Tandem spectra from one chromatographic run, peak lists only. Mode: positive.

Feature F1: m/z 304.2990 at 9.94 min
- Tall (25-100%): 91.0542, 304.2991
- Medium (5-25%): 212.2372

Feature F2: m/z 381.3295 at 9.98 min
- Tall (25-100%): 381.3300
- Medium (5-25%): 129.0479, 145.0428, 363.3189, 365.2990
- Short (0-5%): 113.0162, 120.0806, 131.0273, 286.8165, 323.1613, 347.2885

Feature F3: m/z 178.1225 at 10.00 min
- Tall (25-100%): 119.0491, 178.1225
- Medium (5-25%): 91.0542
- Short (0-5%): 88.0216

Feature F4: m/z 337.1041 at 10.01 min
- Tall (25-100%): 337.1040
- Short (0-5%): 149.1310, 321.8508

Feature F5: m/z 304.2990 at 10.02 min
- Tall (25-100%): 91.0543, 212.2373, 304.2993

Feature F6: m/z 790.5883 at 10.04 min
- Tall (25-100%): 117.0910, 175.1328
- Medium (5-25%): 99.0803, 115.0754, 233.1753, 447.3452
- Short (0-5%): 85.8684, 101.0961, 102.0168, 138.0773, 291.2157, 600.6172, 615.9262

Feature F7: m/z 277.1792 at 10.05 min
- Tall (25-100%): 147.0440, 165.0548, 221.1174
- Medium (5-25%): 203.1071, 277.1787
- Short (0-5%): 78.9685, 91.0088, 91.9268, 120.9852, 217.9652, 235.1700, 259.1690, 262.2746

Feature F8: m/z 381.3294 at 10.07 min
- Tall (25-100%): 381.3297
- Medium (5-25%): 129.0479, 145.0427, 363.3197
- Short (0-5%): 94.0178, 113.0169, 131.0272, 184.8887, 224.0598, 347.2882, 365.2998

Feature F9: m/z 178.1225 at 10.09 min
- Tall (25-100%): 119.0492, 178.1226
- Medium (5-25%): 91.0543
- Short (0-5%): 88.0217

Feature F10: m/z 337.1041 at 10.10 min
- Tall (25-100%): 337.1044
- Short (0-5%): 123.0245

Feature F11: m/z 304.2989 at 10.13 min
- Tall (25-100%): 91.0542, 304.2991
- Medium (5-25%): 212.2370
- Short (0-5%): 90.9765

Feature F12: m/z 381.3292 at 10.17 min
- Tall (25-100%): 381.3296
- Medium (5-25%): 129.0478, 145.0427, 363.3189
- Short (0-5%): 113.0164, 131.0269, 147.0213, 345.2739, 347.2871, 365.2976

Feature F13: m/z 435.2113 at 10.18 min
- Tall (25-100%): 115.0754, 146.9817, 321.1432
- Medium (5-25%): 162.9975, 203.0442, 221.0547, 435.2110
- Short (0-5%): 108.8514, 165.9149

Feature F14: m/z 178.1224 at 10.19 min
- Tall (25-100%): 119.0491, 178.1225
- Medium (5-25%): 91.0542
- Short (0-5%): 88.0216

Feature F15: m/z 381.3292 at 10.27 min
- Tall (25-100%): 381.3296
- Medium (5-25%): 129.0478, 145.0428, 363.3197
- Short (0-5%): 113.0163, 131.0269, 347.2882, 365.2986

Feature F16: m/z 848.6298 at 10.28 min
- Tall (25-100%): 117.0911, 175.1328
- Medium (5-25%): 115.0753, 233.1748, 447.3470, 581.1218
- Short (0-5%): 99.0802, 118.8579, 323.1184, 445.1942, 448.3506, 648.6294

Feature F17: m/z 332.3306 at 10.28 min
- Tall (25-100%): 91.0543, 332.3309
- Medium (5-25%): 240.2687
- Short (0-5%): 149.0599, 291.1909

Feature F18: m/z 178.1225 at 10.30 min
- Tall (25-100%): 119.0492, 178.1226
- Medium (5-25%): 91.0543
- Short (0-5%): 88.0219

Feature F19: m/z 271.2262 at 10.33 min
- Tall (25-100%): 81.0701, 83.0857, 85.0649, 95.0856, 97.1011, 109.1015, 111.1170, 123.1169, 217.1952, 235.2058, 271.2266
- Medium (5-25%): 99.0804, 107.0856, 113.0960, 121.1013, 124.0869, 133.1012, 135.0027, 135.1167, 137.1326, 147.1169, 151.1116, 151.1482, 161.1323, 207.2109, 225.2211, 230.0905, 253.2161

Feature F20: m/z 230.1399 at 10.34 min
- Tall (25-100%): 230.1405
- Medium (5-25%): 148.0869, 189.1134
- Short (0-5%): 82.0265, 89.8938, 121.9727, 124.0865, 146.8780, 165.9622, 172.0871, 213.1142

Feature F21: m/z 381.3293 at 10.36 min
- Tall (25-100%): 381.3298
- Medium (5-25%): 129.0478, 145.0428, 363.3192
- Short (0-5%): 113.0164, 131.0268, 147.0222, 347.2880, 365.2981

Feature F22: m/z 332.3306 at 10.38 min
- Tall (25-100%): 91.0543, 332.3309
- Medium (5-25%): 240.2686
- Short (0-5%): 149.0598

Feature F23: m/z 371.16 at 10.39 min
- Tall (25-100%): 371.1617
- Medium (5-25%): 184.8895, 279.1000
- Short (0-5%): 97.0257, 187.8264

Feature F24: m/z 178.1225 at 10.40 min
- Tall (25-100%): 119.0492, 178.1226
- Medium (5-25%): 91.0543
- Short (0-5%): 88.0217

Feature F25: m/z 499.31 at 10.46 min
- Tall (25-100%): 90.9767, 101.0710, 158.9642, 226.9517
- Short (0-5%): 87.0438, 89.0598, 130.0486, 174.2214, 299.1627, 399.2523, 417.4705

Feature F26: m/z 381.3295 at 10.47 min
- Tall (25-100%): 381.3296
- Medium (5-25%): 129.0478, 145.0428, 363.3184
- Short (0-5%): 113.0166, 131.0270, 347.2873, 365.2987

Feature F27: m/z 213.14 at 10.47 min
- Tall (25-100%): 213.1418
- Medium (5-25%): 88.0760, 129.0479, 131.0271, 145.0428, 179.0997, 195.1314, 197.1099
- Short (0-5%): 83.0860, 91.9264, 93.0703, 111.0377, 121.1018, 135.8451, 142.0997, 177.1647, 195.1752

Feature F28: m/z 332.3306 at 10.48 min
- Tall (25-100%): 91.0543, 240.2686, 332.3309
- Short (0-5%): 149.0596, 240.2435

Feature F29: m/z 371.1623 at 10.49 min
- Tall (25-100%): 371.1622
- Medium (5-25%): 91.0573, 184.8886, 285.0088, 355.0730
- Short (0-5%): 91.9255, 106.0044, 164.1180, 174.8595, 325.2611

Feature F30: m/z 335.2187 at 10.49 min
- Tall (25-100%): 335.2185
- Short (0-5%): 90.9772, 96.9941, 149.0237, 174.0084, 242.1630, 302.8931

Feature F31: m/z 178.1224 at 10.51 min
- Tall (25-100%): 119.0491, 178.1225
- Medium (5-25%): 91.0542
- Short (0-5%): 88.0216

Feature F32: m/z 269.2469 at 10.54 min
- Tall (25-100%): 83.0858, 95.0856, 97.1011, 109.1012, 123.1168, 127.1115, 135.1170, 137.1325, 149.1325, 191.1795, 233.2269
- Medium (5-25%): 81.0699, 85.0648, 90.9767, 93.0700, 107.0855, 111.1170, 121.1010, 151.1479, 163.1484, 167.1434, 177.1639, 228.2328, 251.2367, 269.2479
- Short (0-5%): 86.0898, 91.9245, 125.1323

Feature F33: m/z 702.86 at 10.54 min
- Tall (25-100%): 90.9766, 158.9644, 226.9516
- Medium (5-25%): 227.2008, 362.9256, 430.9122
- Short (0-5%): 89.0598, 99.0942, 108.9991, 122.1605, 234.1651, 294.9385, 441.2417

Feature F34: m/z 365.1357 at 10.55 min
- Tall (25-100%): 365.1362
- Medium (5-25%): 90.9767
- Short (0-5%): 91.9230, 109.1008, 158.9636

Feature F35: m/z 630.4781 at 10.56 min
- Tall (25-100%): 89.0598, 133.0859
- Medium (5-25%): 85.1013, 87.0441, 117.0911, 177.1121, 243.2314, 287.2578, 613.4502, 630.4761
- Short (0-5%): 97.1012, 99.1168, 107.0702, 131.0703, 155.1796, 166.9493, 199.2059, 221.1384, 316.0049, 425.1808, 447.3456, 459.2762, 533.5912

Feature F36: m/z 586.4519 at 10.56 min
- Tall (25-100%): 89.0598, 133.0859
- Medium (5-25%): 85.1013, 87.0441, 117.0909, 177.1120, 415.2524, 569.4296
- Short (0-5%): 97.1012, 99.1169, 107.0702, 131.0704, 155.1796, 199.2052, 221.1387, 243.2313, 283.1740, 287.2574, 327.2019, 447.3476, 586.4503

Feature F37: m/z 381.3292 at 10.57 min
- Tall (25-100%): 381.3297
- Medium (5-25%): 129.0479, 145.0428, 363.3195
- Short (0-5%): 113.0163, 131.0272, 147.0220, 347.2877, 365.2981

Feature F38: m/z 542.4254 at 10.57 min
- Tall (25-100%): 89.0597, 133.0859
- Medium (5-25%): 85.1013, 87.0442, 177.1120, 371.2268, 525.3961
- Short (0-5%): 97.1011, 99.1168, 107.0701, 117.0909, 155.1791, 221.1384, 239.1495, 243.2326, 283.1749, 287.2581, 327.1991, 447.3480, 542.4238

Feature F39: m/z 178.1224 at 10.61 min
- Tall (25-100%): 119.0492, 178.1225
- Medium (5-25%): 91.0543
- Short (0-5%): 88.0218

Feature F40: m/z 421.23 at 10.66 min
- Tall (25-100%): 80.9481, 90.9767, 146.9818, 321.1435, 421.2334
- Medium (5-25%): 158.9640, 203.0446, 216.9231, 221.0553, 226.9521
- Short (0-5%): 116.0381, 152.8708, 162.1029, 284.8137

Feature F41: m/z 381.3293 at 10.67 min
- Tall (25-100%): 381.3297
- Medium (5-25%): 129.0478, 145.0428, 363.3191
- Short (0-5%): 113.0164, 131.0270, 147.0216, 184.8891, 347.2884, 365.2991

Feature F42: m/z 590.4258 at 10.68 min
- Tall (25-100%): 85.1013, 89.0598, 133.0860, 177.1125, 247.2059, 291.2315, 573.4010
- Medium (5-25%): 87.0442, 121.0652, 147.0805, 165.0911, 209.1176, 335.2578, 447.2572, 590.4234
- Short (0-5%): 91.0541, 110.8977, 131.0704, 149.0956, 163.1127, 211.1325, 215.2317, 221.1393, 250.8821, 285.7549, 304.2521, 447.3435, 450.0279

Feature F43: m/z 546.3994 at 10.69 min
- Tall (25-100%): 89.0598, 133.0859, 165.0911, 247.2056, 291.2318, 403.2328, 529.3736
- Medium (5-25%): 85.1014, 87.0442, 121.0648, 147.0807, 177.1123, 209.1167, 335.2563, 447.3429, 546.4001
- Short (0-5%): 80.9481, 90.9767, 91.0543, 93.0698, 149.0955, 149.9728, 184.8886, 216.9233, 221.1388, 271.1559, 359.2053, 528.4760

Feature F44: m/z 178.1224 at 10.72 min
- Tall (25-100%): 119.0491, 178.1224
- Medium (5-25%): 91.0542
- Short (0-5%): 88.0217

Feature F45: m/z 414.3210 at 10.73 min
- Tall (25-100%): 89.0598, 121.0648, 165.0911, 271.1537
- Medium (5-25%): 85.1013, 133.0859, 147.0807, 177.1119, 209.1173, 291.2313, 346.2419, 397.2953
- Short (0-5%): 87.0445, 93.0699, 127.1483, 183.1016, 227.1282, 247.2053

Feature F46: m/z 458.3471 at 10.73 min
- Tall (25-100%): 89.0598, 121.0649, 133.0860, 165.0912, 315.1798, 441.3210
- Medium (5-25%): 85.1013, 147.0810, 177.1120, 185.8888, 209.1179, 247.2053, 291.2305
- Short (0-5%): 87.0441, 93.0698, 115.0755, 135.0807, 149.0962, 163.1113, 184.8884, 186.8880, 227.1288, 253.8777, 263.2435, 269.7288, 335.2564, 447.1350, 447.3456

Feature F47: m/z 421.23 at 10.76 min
- Tall (25-100%): 80.9480, 90.9767, 146.9819, 216.9232, 321.1442, 421.2330
- Medium (5-25%): 158.9642, 203.0449, 221.0561, 226.9515
- Short (0-5%): 109.1127, 141.0883, 184.8878, 284.8131

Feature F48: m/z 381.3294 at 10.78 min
- Tall (25-100%): 381.3298
- Medium (5-25%): 129.0478, 145.0428, 363.3195
- Short (0-5%): 113.0164, 131.0269, 184.8890, 347.2888, 365.2984

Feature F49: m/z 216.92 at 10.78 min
- Tall (25-100%): 80.9480, 90.9767
- Short (0-5%): 107.9666

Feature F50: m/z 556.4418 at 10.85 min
- Tall (25-100%): 89.0598, 133.0860
- Medium (5-25%): 85.1013, 87.0441, 117.0911, 177.1121, 257.2478, 371.2280, 539.4147
- Short (0-5%): 80.9480, 90.9766, 97.1012, 99.1168, 111.1171, 113.1325, 131.0702, 158.9646, 169.1950, 213.2215, 216.9220, 221.1383, 226.9513, 283.1752, 284.8140, 301.2732, 327.2014, 447.3470, 556.4430

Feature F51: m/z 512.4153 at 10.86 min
- Tall (25-100%): 89.0598, 133.0860
- Medium (5-25%): 85.1013, 177.1122, 257.2477, 301.2735, 327.2011, 495.3887
- Short (0-5%): 83.0858, 87.0442, 97.1012, 99.1169, 107.0704, 111.1169, 113.1326, 117.0911, 131.0702, 169.1952, 213.2214, 221.1383, 239.1479, 283.1756, 407.3374, 447.3469, 451.3660, 512.4177

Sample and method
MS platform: Q Exactive
Run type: blank
Title: Coral Reef DOM - HRAMP
Repository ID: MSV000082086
